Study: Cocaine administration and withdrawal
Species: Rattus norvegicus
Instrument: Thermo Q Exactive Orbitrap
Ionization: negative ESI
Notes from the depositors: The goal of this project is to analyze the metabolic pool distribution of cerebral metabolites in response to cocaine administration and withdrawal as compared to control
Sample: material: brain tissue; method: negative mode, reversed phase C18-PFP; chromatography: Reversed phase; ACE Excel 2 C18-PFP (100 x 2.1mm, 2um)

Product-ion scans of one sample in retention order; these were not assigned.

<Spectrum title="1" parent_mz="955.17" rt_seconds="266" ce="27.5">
<mz>901.73 922.92 925.10 928.79 929.70 931.58 934.20 937.69 938.43 940.54</mz>
<relInt>0.03 0.13 0.09 0.35 0.05 0.14 0.15 1.00 0.16 0.06</relInt>
</Spectrum>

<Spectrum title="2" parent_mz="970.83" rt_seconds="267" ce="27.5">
<mz>923.99 933.81 948.75 953.28</mz>
<relInt>0.02 0.03 0.12 1.00</relInt>
</Spectrum>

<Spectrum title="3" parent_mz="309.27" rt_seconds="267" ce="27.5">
<mz>247.20 248.30 265.16 291.20 292.18</mz>
<relInt>1.00 0.16 0.04 0.54 0.10</relInt>
</Spectrum>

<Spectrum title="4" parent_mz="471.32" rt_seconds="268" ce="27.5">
<mz>153.94 333.28 341.34 357.41 426.12 427.19 428.08 452.27 453.16 454.19</mz>
<relInt>0.52 0.40 0.56 0.31 0.38 0.38 0.27 0.62 0.72 1.00</relInt>
</Spectrum>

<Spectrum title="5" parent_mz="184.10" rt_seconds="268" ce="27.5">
<mz>68.88 88.96 109.09 120.89 138.96 140.05 141.05 152.93 165.08 166.85</mz>
<relInt>0.10 0.50 0.21 0.09 1.00 0.13 0.13 0.17 0.60 0.11</relInt>
</Spectrum>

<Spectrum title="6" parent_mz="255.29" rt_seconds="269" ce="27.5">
<mz>147.07 183.27 193.17 210.28 211.17 212.29 223.17 235.98 237.13 255.22</mz>
<relInt>0.34 0.12 0.10 0.39 1.00 0.31 0.11 0.25 0.57 0.28</relInt>
</Spectrum>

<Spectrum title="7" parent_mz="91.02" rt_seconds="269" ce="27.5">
<mz>59.05 71.00 88.96 90.94</mz>
<relInt>0.05 0.08 0.04 1.00</relInt>
</Spectrum>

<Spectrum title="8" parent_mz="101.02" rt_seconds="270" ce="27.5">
<mz>56.98 83.10 100.98</mz>
<relInt>0.12 0.01 1.00</relInt>
</Spectrum>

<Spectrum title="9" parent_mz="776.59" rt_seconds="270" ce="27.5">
<mz>401.46 490.11 563.03 649.56 731.71 733.17 744.07 752.82 758.20 767.79</mz>
<relInt>0.31 0.25 0.44 0.28 1.00 0.69 0.39 0.22 0.74 0.73</relInt>
</Spectrum>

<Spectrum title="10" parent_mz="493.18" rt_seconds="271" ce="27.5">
<mz>373.23 374.24 431.04 449.28 457.25 475.14 476.23</mz>
<relInt>0.39 0.12 0.03 0.04 0.10 1.00 0.29</relInt>
</Spectrum>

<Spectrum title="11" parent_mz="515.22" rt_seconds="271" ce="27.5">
<mz>393.26 411.26 412.25 497.30 498.32</mz>
<relInt>0.03 0.24 0.08 1.00 0.25</relInt>
</Spectrum>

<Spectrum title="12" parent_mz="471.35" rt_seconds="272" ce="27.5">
<mz>154.14 195.07 343.43 388.32 398.12 407.40 424.15 427.21 453.31 454.32</mz>
<relInt>0.07 0.10 0.08 0.08 0.08 0.07 0.09 0.07 1.00 0.20</relInt>
</Spectrum>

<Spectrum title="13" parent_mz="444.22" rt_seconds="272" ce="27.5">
<mz>128.03 145.96 225.04 271.28 314.24 315.19 400.22 401.33 426.21 427.30</mz>
<relInt>0.28 0.70 0.19 0.25 0.34 0.39 1.00 0.28 0.97 0.35</relInt>
</Spectrum>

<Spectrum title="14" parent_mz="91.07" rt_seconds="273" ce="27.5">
<mz>59.01 71.00 89.00 90.95</mz>
<relInt>0.03 0.05 0.03 1.00</relInt>
</Spectrum>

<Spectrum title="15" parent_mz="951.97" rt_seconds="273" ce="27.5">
<mz>930.00 936.74</mz>
<relInt>1.00 0.03</relInt>
</Spectrum>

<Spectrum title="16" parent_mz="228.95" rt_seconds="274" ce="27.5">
<mz>157.17 169.13 183.08 184.54 185.17 189.00 210.07 211.14 212.23 229.14</mz>
<relInt>0.07 0.12 0.42 0.40 0.29 1.00 0.07 0.68 0.08 0.08</relInt>
</Spectrum>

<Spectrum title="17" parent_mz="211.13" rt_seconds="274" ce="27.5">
<mz>154.01 167.13</mz>
<relInt>1.00 0.44</relInt>
</Spectrum>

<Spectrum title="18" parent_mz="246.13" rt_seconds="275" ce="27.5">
<mz>132.94 147.02 160.05 182.21 201.06 202.18 206.88 218.10 219.06</mz>
<relInt>0.27 0.04 0.03 0.03 0.02 0.04 0.20 1.00 0.15</relInt>
</Spectrum>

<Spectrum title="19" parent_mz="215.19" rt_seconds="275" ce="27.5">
<mz>83.05 85.01 113.13 169.16 170.06 171.07 179.23 195.02 196.47 197.20</mz>
<relInt>0.02 0.05 0.09 1.00 0.08 0.09 0.08 0.06 0.04 0.23</relInt>
</Spectrum>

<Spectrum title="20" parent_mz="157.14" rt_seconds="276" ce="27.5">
<mz>113.01 139.07 157.03</mz>
<relInt>0.01 0.01 1.00</relInt>
</Spectrum>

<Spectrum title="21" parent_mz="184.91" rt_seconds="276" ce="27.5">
<mz>88.95 97.10 114.96 140.08 141.00 153.06 155.16 165.68 167.03 185.14</mz>
<relInt>0.32 0.09 0.29 0.14 0.85 0.10 0.09 0.20 1.00 0.67</relInt>
</Spectrum>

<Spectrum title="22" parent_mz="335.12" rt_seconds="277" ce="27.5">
<mz>100.97 153.18 187.13 257.14 273.29 275.13 291.19 294.98 316.19 317.27</mz>
<relInt>0.09 0.11 0.28 0.25 0.27 0.45 0.23 1.00 0.15 0.53</relInt>
</Spectrum>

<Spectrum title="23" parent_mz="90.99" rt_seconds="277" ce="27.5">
<mz>58.84 70.94 88.97 90.87</mz>
<relInt>0.05 0.07 0.03 1.00</relInt>
</Spectrum>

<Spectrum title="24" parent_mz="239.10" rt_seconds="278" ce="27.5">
<mz>83.03 110.99 128.99 155.06 177.05 195.08 221.18 222.14 223.07</mz>
<relInt>0.04 0.02 0.65 0.02 0.03 0.10 1.00 0.04 0.03</relInt>
</Spectrum>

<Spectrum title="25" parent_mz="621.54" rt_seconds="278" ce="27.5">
<mz>377.34 535.45 536.51 559.44 560.54 577.25 603.39 604.57</mz>
<relInt>0.02 1.00 0.29 0.61 0.24 0.03 0.40 0.13</relInt>
</Spectrum>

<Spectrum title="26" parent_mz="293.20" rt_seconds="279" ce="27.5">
<mz>221.17 236.03</mz>
<relInt>0.35 1.00</relInt>
</Spectrum>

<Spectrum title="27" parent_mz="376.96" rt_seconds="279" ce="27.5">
<mz>293.18 314.94 358.88</mz>
<relInt>0.04 1.00 0.10</relInt>
</Spectrum>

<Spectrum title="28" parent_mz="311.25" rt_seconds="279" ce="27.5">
<mz>249.16 250.22 293.24 294.27</mz>
<relInt>1.00 0.15 0.43 0.06</relInt>
</Spectrum>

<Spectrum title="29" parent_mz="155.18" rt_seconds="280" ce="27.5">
<mz>84.99 97.02 111.00 112.95 124.97 127.12 137.14 146.06 146.67 155.21</mz>
<relInt>0.01 0.01 0.04 0.01 0.01 0.05 0.04 0.02 0.01 1.00</relInt>
</Spectrum>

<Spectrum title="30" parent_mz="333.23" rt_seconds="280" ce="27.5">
<mz>203.03 205.00 217.23 259.13 283.25 285.18 286.47 287.20 288.17 315.25</mz>
<relInt>0.04 0.09 0.05 0.03 0.06 0.60 0.16 1.00 0.19 0.06</relInt>
</Spectrum>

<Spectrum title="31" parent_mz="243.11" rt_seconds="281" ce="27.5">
<mz>125.03 169.03</mz>
<relInt>1.00 0.23</relInt>
</Spectrum>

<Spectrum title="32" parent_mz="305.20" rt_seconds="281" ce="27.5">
<mz>249.15 250.09 251.04 261.15 263.14 277.06 278.03 305.09</mz>
<relInt>0.03 0.04 0.04 0.04 0.04 1.00 0.22 0.04</relInt>
</Spectrum>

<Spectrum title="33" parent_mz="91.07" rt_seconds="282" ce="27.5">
<mz>58.96 70.92 89.01 90.88</mz>
<relInt>0.06 0.06 0.04 1.00</relInt>
</Spectrum>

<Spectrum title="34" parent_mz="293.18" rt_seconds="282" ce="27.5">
<mz>193.15 221.18 236.11 249.14</mz>
<relInt>0.29 0.38 1.00 0.30</relInt>
</Spectrum>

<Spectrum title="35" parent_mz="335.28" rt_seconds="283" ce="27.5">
<mz>271.15 273.24 274.31 291.25 292.26 294.97 299.25 317.17 318.31</mz>
<relInt>0.06 1.00 0.18 0.22 0.04 0.13 0.05 0.74 0.14</relInt>
</Spectrum>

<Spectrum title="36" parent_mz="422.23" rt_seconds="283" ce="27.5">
<mz>124.03 202.98 232.25 256.07 316.17 317.15 377.20 378.10 404.16 405.20</mz>
<relInt>0.64 0.22 0.22 0.30 1.00 0.12 0.10 0.09 0.08 0.12</relInt>
</Spectrum>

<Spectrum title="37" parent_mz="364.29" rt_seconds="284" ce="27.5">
<mz>246.16 247.16 264.31 290.15 319.00 320.14 321.23 345.08 346.07 347.29</mz>
<relInt>0.95 0.13 0.03 0.14 0.10 1.00 0.17 0.04 0.03 0.03</relInt>
</Spectrum>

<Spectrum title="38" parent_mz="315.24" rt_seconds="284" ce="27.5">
<mz>119.12 171.13 187.15 253.16 254.22 270.17 271.18 272.22 274.97 297.09</mz>
<relInt>0.03 0.03 0.05 0.27 0.05 0.07 1.00 0.25 0.06 0.04</relInt>
</Spectrum>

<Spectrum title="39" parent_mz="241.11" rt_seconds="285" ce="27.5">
<mz>99.03 141.10 142.13 196.15 197.08 208.49 223.16 224.27 225.10 241.21</mz>
<relInt>0.05 0.48 0.03 0.06 0.06 0.03 1.00 0.16 0.07 0.03</relInt>
</Spectrum>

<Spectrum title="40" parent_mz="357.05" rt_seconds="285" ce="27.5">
<mz>295.00 297.28 309.33 311.27 312.19 313.00 314.31 329.36 339.39 340.31</mz>
<relInt>0.91 1.00 0.13 0.13 0.36 0.64 0.50 0.16 0.83 0.12</relInt>
</Spectrum>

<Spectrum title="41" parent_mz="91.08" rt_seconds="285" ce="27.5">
<mz>58.95 70.88 89.01 91.01</mz>
<relInt>0.05 0.09 0.05 1.00</relInt>
</Spectrum>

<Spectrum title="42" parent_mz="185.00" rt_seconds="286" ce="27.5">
<mz>89.02 115.06 122.99 139.01 140.28 141.07 154.92 166.38 167.03 184.98</mz>
<relInt>0.43 0.19 0.28 0.13 0.17 0.76 0.19 0.25 1.00 0.96</relInt>
</Spectrum>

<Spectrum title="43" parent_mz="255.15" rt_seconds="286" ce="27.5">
<mz>110.84 120.90 210.36 211.26 223.03 224.94 236.28 237.19 240.91 255.16</mz>
<relInt>0.20 0.24 0.30 0.26 0.15 0.15 0.38 1.00 0.16 0.91</relInt>
</Spectrum>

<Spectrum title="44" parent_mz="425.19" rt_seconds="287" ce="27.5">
<mz>362.92 381.13 382.07</mz>
<relInt>0.03 1.00 0.25</relInt>
</Spectrum>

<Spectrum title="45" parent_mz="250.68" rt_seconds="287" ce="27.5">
<mz>179.23 181.76 188.86 205.19 206.34 207.14 220.34 233.15 235.18 250.35</mz>
<relInt>0.18 0.09 0.23 0.18 1.00 0.59 0.05 0.16 0.10 0.04</relInt>
</Spectrum>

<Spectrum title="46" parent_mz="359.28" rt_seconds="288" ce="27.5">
<mz>203.17 271.20 281.11 297.24 298.21 315.19 316.25 323.30 341.21 342.24</mz>
<relInt>0.07 0.09 0.06 1.00 0.22 0.65 0.15 0.05 0.42 0.10</relInt>
</Spectrum>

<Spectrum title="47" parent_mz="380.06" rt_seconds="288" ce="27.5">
<mz>347.96</mz>
<relInt>1.00</relInt>
</Spectrum>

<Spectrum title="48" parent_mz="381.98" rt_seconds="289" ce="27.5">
<mz>348.93 349.95</mz>
<relInt>0.30 1.00</relInt>
</Spectrum>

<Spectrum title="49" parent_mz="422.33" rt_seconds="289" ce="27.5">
<mz>123.93 151.00 203.00 231.90 256.08 257.13 316.12 317.12 406.27 407.37</mz>
<relInt>0.25 0.03 0.05 0.15 0.25 0.04 1.00 0.16 0.03 0.02</relInt>
</Spectrum>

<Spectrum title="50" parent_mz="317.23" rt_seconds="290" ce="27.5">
<mz>255.23 272.46 273.22</mz>
<relInt>0.07 0.10 1.00</relInt>
</Spectrum>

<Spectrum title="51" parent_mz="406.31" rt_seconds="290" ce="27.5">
<mz>225.24 288.13 289.21 306.24 332.14 333.21 362.24 363.32 387.18 389.10</mz>
<relInt>0.06 0.35 0.07 0.03 0.30 0.03 1.00 0.18 0.05 0.02</relInt>
</Spectrum>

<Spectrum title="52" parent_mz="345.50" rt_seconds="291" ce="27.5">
<mz>271.34 280.45 281.47 282.44 283.47 313.30 324.45 325.42 326.42 327.45</mz>
<relInt>0.06 0.51 1.00 0.51 0.08 0.05 0.15 0.34 0.18 0.04</relInt>
</Spectrum>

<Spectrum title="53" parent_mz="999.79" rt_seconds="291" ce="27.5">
<mz>980.46 982.41 985.33</mz>
<relInt>0.29 0.04 1.00</relInt>
</Spectrum>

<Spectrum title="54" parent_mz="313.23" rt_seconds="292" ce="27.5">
<mz>251.18 252.33 295.18 296.30</mz>
<relInt>1.00 0.10 0.32 0.05</relInt>
</Spectrum>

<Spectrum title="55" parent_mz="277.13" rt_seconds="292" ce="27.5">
<mz>205.16 206.19 221.04 233.20 234.18</mz>
<relInt>0.46 0.05 0.07 1.00 0.09</relInt>
</Spectrum>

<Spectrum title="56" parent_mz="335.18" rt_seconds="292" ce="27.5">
<mz>221.13 285.20 287.16 288.23 289.20 290.22 294.94 315.26 316.10 317.24</mz>
<relInt>0.07 0.05 1.00 0.22 0.51 0.12 0.24 0.09 0.08 0.25</relInt>
</Spectrum>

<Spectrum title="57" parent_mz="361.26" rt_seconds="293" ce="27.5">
<mz>299.21 300.29 317.21 318.34 325.29 343.24 344.25</mz>
<relInt>1.00 0.21 0.23 0.06 0.03 0.42 0.10</relInt>
</Spectrum>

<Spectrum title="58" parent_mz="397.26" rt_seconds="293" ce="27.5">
<mz>277.44 278.33 321.41 334.27 352.22 353.15 364.55 378.33 379.41 380.23</mz>
<relInt>0.80 0.26 0.26 0.35 1.00 0.78 0.28 0.73 0.63 0.30</relInt>
</Spectrum>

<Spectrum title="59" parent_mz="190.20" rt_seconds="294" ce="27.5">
<mz>189.51 190.18</mz>
<relInt>0.17 1.00</relInt>
</Spectrum>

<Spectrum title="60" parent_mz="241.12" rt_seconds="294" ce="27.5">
<mz>83.02 85.06 111.05 128.95 195.17 197.10 221.19 223.14 224.22</mz>
<relInt>0.03 0.02 0.07 1.00 0.04 0.04 0.03 0.77 0.03</relInt>
</Spectrum>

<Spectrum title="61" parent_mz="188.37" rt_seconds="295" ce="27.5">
<mz>113.07 124.95 143.18 168.75 169.40 188.43</mz>
<relInt>0.01 0.01 0.01 0.02 0.02 1.00</relInt>
</Spectrum>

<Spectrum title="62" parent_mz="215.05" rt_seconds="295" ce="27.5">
<mz>169.12 179.16 195.10 197.05 198.23</mz>
<relInt>0.33 0.06 0.05 1.00 0.03</relInt>
</Spectrum>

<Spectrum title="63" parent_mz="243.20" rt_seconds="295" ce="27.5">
<mz>127.04 128.05 129.01 130.00 197.20 198.25 212.86 224.16 225.17 226.07</mz>
<relInt>0.31 0.27 0.48 0.49 0.71 0.17 0.22 0.83 1.00 0.15</relInt>
</Spectrum>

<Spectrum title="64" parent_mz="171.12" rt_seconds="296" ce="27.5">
<mz>153.01 171.05</mz>
<relInt>0.01 1.00</relInt>
</Spectrum>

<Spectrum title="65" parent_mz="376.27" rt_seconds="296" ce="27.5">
<mz>298.27 301.18 314.24 331.20 343.15 344.29 357.13 358.22 359.26 360.25</mz>
<relInt>0.09 0.30 0.11 0.10 0.67 0.18 0.20 1.00 0.24 0.22</relInt>
</Spectrum>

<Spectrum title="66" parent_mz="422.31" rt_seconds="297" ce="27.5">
<mz>124.00 150.94 202.92 229.10 232.15 256.11 314.19 316.15 317.24 392.25</mz>
<relInt>0.45 0.04 0.25 0.05 0.20 0.31 0.05 1.00 0.18 0.05</relInt>
</Spectrum>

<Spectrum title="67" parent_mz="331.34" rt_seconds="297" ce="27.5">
<mz>273.01 287.21 313.28 314.31 331.31</mz>
<relInt>0.06 0.02 1.00 0.26 0.06</relInt>
</Spectrum>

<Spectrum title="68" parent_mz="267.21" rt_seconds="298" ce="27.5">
<mz>157.10 167.11 169.05 179.03 180.06 181.17 195.04 204.97 223.09 249.13</mz>
<relInt>0.32 0.09 0.08 1.00 0.11 0.20 0.09 0.12 0.64 0.80</relInt>
</Spectrum>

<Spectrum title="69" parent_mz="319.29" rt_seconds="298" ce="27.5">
<mz>120.07 169.16 257.29 274.46 275.25 276.34 283.14 285.06 301.18 302.30</mz>
<relInt>0.02 0.04 0.09 0.04 0.20 0.04 0.04 0.04 1.00 0.21</relInt>
</Spectrum>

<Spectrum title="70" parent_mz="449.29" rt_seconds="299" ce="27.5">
<mz>243.02 285.10 355.20 385.20 386.24 404.36 405.35 431.21 432.23</mz>
<relInt>0.22 0.05 0.08 1.00 0.20 0.08 0.03 0.07 0.03</relInt>
</Spectrum>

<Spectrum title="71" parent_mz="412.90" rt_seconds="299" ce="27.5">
<mz>368.96</mz>
<relInt>1.00</relInt>
</Spectrum>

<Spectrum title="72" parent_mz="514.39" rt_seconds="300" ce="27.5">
<mz>353.22 354.46 369.32 371.23 412.10 495.78 496.47 497.24 512.30 514.38</mz>
<relInt>0.06 0.02 0.02 0.03 0.02 0.02 0.06 0.02 0.03 1.00</relInt>
</Spectrum>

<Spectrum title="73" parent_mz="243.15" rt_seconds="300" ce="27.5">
<mz>96.95 99.10 127.07 197.14 198.12 207.13 223.12 224.19 225.17 243.23</mz>
<relInt>0.05 0.07 0.15 1.00 0.05 0.14 0.17 0.11 0.20 0.07</relInt>
</Spectrum>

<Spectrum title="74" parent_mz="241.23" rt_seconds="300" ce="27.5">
<mz>80.98 83.00 139.07 157.10 197.19 223.18 224.13</mz>
<relInt>0.02 0.13 0.05 0.29 0.18 1.00 0.09</relInt>
</Spectrum>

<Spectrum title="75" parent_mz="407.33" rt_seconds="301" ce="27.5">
<mz>289.21 325.33 327.30 343.32 344.44 345.29 346.30 353.21 371.27 389.22</mz>
<relInt>0.12 0.06 0.14 0.74 0.23 1.00 0.24 0.17 0.12 0.06</relInt>
</Spectrum>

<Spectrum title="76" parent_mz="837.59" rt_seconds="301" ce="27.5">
<mz>289.29 345.33 407.27 408.34 409.29 411.20 412.37 429.32 430.40</mz>
<relInt>0.02 0.02 1.00 0.17 0.11 0.35 0.07 0.47 0.09</relInt>
</Spectrum>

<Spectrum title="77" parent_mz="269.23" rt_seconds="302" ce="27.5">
<mz>169.08 171.05 195.11 221.31 223.17 224.26 249.17 250.20 251.23 252.28</mz>
<relInt>0.47 0.06 0.06 0.05 0.19 0.06 0.06 0.06 1.00 0.18</relInt>
</Spectrum>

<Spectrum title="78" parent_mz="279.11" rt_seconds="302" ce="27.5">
<mz>233.12 234.11 235.05 261.07</mz>
<relInt>0.84 0.02 0.03 1.00</relInt>
</Spectrum>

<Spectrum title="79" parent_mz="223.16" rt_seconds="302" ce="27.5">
<mz>96.11 98.09 123.92 141.07 195.09 205.08 223.06</mz>
<relInt>0.14 0.04 0.12 1.00 0.04 0.06 0.02</relInt>
</Spectrum>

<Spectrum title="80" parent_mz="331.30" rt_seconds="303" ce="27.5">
<mz>313.30 314.34 331.36</mz>
<relInt>1.00 0.22 0.04</relInt>
</Spectrum>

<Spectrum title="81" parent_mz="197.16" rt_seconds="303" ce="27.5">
<mz>99.00 152.98 153.97 155.15 164.96 169.16 178.36 179.11 180.94 197.09</mz>
<relInt>0.01 0.03 0.01 0.01 0.06 0.02 0.01 0.12 0.02 1.00</relInt>
</Spectrum>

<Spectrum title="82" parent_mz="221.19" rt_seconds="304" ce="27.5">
<mz>123.03 177.05 203.12</mz>
<relInt>0.05 1.00 0.11</relInt>
</Spectrum>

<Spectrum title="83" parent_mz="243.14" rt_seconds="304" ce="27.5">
<mz>84.97 140.97 197.14 198.08 199.04 207.17 212.85 223.17 224.25 225.16</mz>
<relInt>0.03 0.14 1.00 0.11 0.03 0.07 0.03 0.07 0.03 0.17</relInt>
</Spectrum>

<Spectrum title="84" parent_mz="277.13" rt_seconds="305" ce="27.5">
<mz>205.12 233.14</mz>
<relInt>0.39 1.00</relInt>
</Spectrum>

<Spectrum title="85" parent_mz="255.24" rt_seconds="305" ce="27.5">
<mz>96.94 113.00 141.01 142.10 210.20 211.17 236.60 237.21 238.27 255.41</mz>
<relInt>0.04 0.22 1.00 0.06 0.05 0.11 0.06 0.33 0.09 0.04</relInt>
</Spectrum>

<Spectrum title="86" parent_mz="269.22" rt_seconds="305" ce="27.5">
<mz>127.06 139.08 141.04 155.07 156.99 225.15 226.24 250.36 251.15 252.32</mz>
<relInt>0.13 0.24 0.22 0.12 0.12 1.00 0.15 0.11 0.69 0.09</relInt>
</Spectrum>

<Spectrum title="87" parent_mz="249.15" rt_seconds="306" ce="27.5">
<mz>205.10 206.06</mz>
<relInt>1.00 0.11</relInt>
</Spectrum>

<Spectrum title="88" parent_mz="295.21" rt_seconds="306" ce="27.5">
<mz>183.17 185.05 186.07 188.91 209.10 237.17 251.20 277.15 278.19</mz>
<relInt>0.04 0.74 0.05 0.06 0.03 0.03 0.06 1.00 0.11</relInt>
</Spectrum>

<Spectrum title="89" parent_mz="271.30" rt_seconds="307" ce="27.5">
<mz>113.14 139.03 141.18 225.24 226.18 252.09 253.19 254.26 269.27 271.12</mz>
<relInt>0.05 0.03 0.07 0.50 0.11 0.06 1.00 0.16 0.03 0.03</relInt>
</Spectrum>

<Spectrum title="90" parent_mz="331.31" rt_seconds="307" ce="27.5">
<mz>313.25 314.37 331.23</mz>
<relInt>1.00 0.23 0.05</relInt>
</Spectrum>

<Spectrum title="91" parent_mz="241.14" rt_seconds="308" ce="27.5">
<mz>141.04</mz>
<relInt>1.00</relInt>
</Spectrum>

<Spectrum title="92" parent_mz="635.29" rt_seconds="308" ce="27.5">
<mz>245.01 307.00 407.29 408.34 463.39 481.31 482.38 543.19</mz>
<relInt>0.07 0.07 1.00 0.14 0.10 0.23 0.05 0.12</relInt>
</Spectrum>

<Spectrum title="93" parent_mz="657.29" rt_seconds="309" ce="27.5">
<mz>245.13 253.16 329.00 381.15 403.13 420.98 481.28 482.45 565.21 566.26</mz>
<relInt>0.36 0.12 0.54 0.03 0.08 0.03 1.00 0.19 0.52 0.10</relInt>
</Spectrum>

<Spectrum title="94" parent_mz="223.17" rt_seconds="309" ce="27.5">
<mz>83.02 179.11 203.12 205.17 223.16</mz>
<relInt>0.03 0.05 0.03 1.00 0.23</relInt>
</Spectrum>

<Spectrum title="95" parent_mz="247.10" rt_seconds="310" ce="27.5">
<mz>149.13 203.15 229.11</mz>
<relInt>0.10 1.00 0.03</relInt>
</Spectrum>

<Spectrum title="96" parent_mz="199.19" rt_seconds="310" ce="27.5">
<mz>199.08</mz>
<relInt>1.00</relInt>
</Spectrum>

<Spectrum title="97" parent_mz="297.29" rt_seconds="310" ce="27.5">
<mz>169.06 183.01 185.05 186.13 197.09 251.29 279.27 280.24</mz>
<relInt>0.18 0.03 1.00 0.07 0.09 0.05 0.80 0.15</relInt>
</Spectrum>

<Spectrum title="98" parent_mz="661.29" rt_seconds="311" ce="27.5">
<mz>245.06 279.30 307.10 433.26 434.28 489.25 507.31 508.42 569.26</mz>
<relInt>0.05 0.03 0.07 1.00 0.19 0.09 0.24 0.05 0.11</relInt>
</Spectrum>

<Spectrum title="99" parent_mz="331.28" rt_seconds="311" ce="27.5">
<mz>279.29 313.28 314.27 331.28</mz>
<relInt>0.02 1.00 0.21 0.05</relInt>
</Spectrum>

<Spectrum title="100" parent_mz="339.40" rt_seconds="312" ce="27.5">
<mz>230.17 283.31 294.44 295.30 306.81 311.20 320.43 321.30 322.30 339.27</mz>
<relInt>0.44 0.16 0.12 0.23 0.16 0.11 0.34 1.00 0.22 0.16</relInt>
</Spectrum>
